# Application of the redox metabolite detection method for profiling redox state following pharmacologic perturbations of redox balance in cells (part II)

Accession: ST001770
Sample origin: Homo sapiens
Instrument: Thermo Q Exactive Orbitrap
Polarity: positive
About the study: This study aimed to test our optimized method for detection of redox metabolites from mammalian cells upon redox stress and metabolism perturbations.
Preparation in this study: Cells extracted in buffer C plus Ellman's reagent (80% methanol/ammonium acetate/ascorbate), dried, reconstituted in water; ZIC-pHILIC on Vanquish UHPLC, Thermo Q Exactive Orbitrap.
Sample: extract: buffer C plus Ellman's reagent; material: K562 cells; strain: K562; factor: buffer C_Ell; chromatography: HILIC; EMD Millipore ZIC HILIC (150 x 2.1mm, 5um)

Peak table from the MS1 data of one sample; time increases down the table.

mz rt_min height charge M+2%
560.470 6.67 8.4e4 - -
111.055 6.67 7.9e4 - -
217.154 6.67 6.2e4 - -
361.015 6.67 5.5e4 - -
212.105 6.67 5.0e4 - -
160.017 6.70 8.6e5 - -
339.263 6.70 7.0e5 1 -
267.058 6.70 5.2e5 - -
217.068 6.70 1.5e5 - -
162.112 6.70 8.8e4 - -
118.122 6.70 7.8e4 - -
74.024 6.70 7.1e4 - -
214.118 6.70 7.0e4 - -
158.045 6.70 6.0e4 - -
195.996 6.70 5.6e4 - -
632.969 6.70 4.9e4 - -
261.144 6.74 5.4e5 - -
144.982 6.74 3.7e5 - -
165.066 6.74 3.6e5 - -
83.060 6.74 9.8e4 - -
128.953 6.74 9.7e4 - -
168.065 6.74 7.4e4 - -
295.128 6.78 1.3e5 - -
190.071 6.78 1.1e5 - -
464.373 6.78 1.1e5 - -
234.185 6.78 1.1e5 - -
212.087 6.78 6.7e4 - -
194.102 6.81 1.5e5 - -
176.037 6.81 8.9e4 - -
130.086 6.85 9.3e5 1 -
204.086 6.85 3.4e5 - -
204.030 6.85 3.1e5 - -
222.097 6.85 1.9e5 - -
118.081 6.85 1.7e5 - -
216.049 6.85 1.1e5 - -
194.067 6.85 9.9e4 - -
280.149 6.85 9.1e4 - -
244.129 6.85 8.5e4 - -
226.012 6.85 7.8e4 - -
383.217 6.85 7.4e4 - -
415.210 6.85 6.8e4 - -
482.404 6.85 5.9e4 - -
146.045 6.85 5.8e4 - -
186.196 6.85 4.7e4 - -
183.101 6.85 4.7e4 - -
194.048 6.89 6.4e5 1 -
356.217 6.89 3.7e5 1 -
331.001 6.89 2.6e5 - -
171.090 6.89 1.5e5 - -
126.055 6.89 1.2e5 - -
352.171 6.89 1.1e5 - -
243.964 6.89 9.9e4 - -
357.176 6.89 9.9e4 - -
214.099 6.89 8.0e4 - -
239.100 6.89 8.0e4 - -
158.027 6.89 7.7e4 - -
324.039 6.89 7.2e4 - -
228.123 6.89 6.9e4 - -
100.076 6.89 6.9e4 - -
283.116 6.89 6.8e4 - -
193.133 6.89 6.7e4 - -
235.092 6.89 6.4e4 - -
290.268 6.89 5.9e4 - -
112.050 6.89 5.6e4 - -
126.102 6.89 5.2e4 - -
132.065 6.89 5.0e4 - -
357.249 6.89 4.7e4 - -
218.138 6.89 4.6e4 - -
257.074 6.92 6.6e5 - -
244.079 6.92 5.5e5 1 -
77.091 6.92 5.1e5 - -
162.050 6.92 3.3e5 - -
115.123 6.92 3.1e5 - -
273.048 6.92 2.5e5 - -
411.285 6.92 2.3e5 - -
216.030 6.92 2.1e5 - -
228.232 6.92 1.9e5 - -
288.202 6.92 1.8e5 - -
144.102 6.92 1.7e5 - -
440.942 6.92 1.7e5 - -
119.083 6.92 1.7e5 - -
146.081 6.92 1.6e5 - -
309.128 6.92 1.2e5 - -
278.123 6.92 1.1e5 - -
146.027 6.92 9.5e4 - -
170.085 6.92 8.9e4 - -
376.058 6.92 8.5e4 - -
706.536 6.92 7.9e4 - -
205.086 6.92 7.9e4 - -
703.573 6.92 7.4e4 - -
759.570 6.92 7.3e4 - -
212.105 6.92 7.1e4 - -
220.133 6.92 6.8e4 - -
230.006 6.92 6.8e4 - -
225.196 6.92 6.6e4 - -
814.629 6.92 6.3e4 - -
156.987 6.92 6.2e4 - -
546.399 6.92 6.0e4 - -
477.151 6.92 5.8e4 - -
170.129 6.92 5.7e4 - -
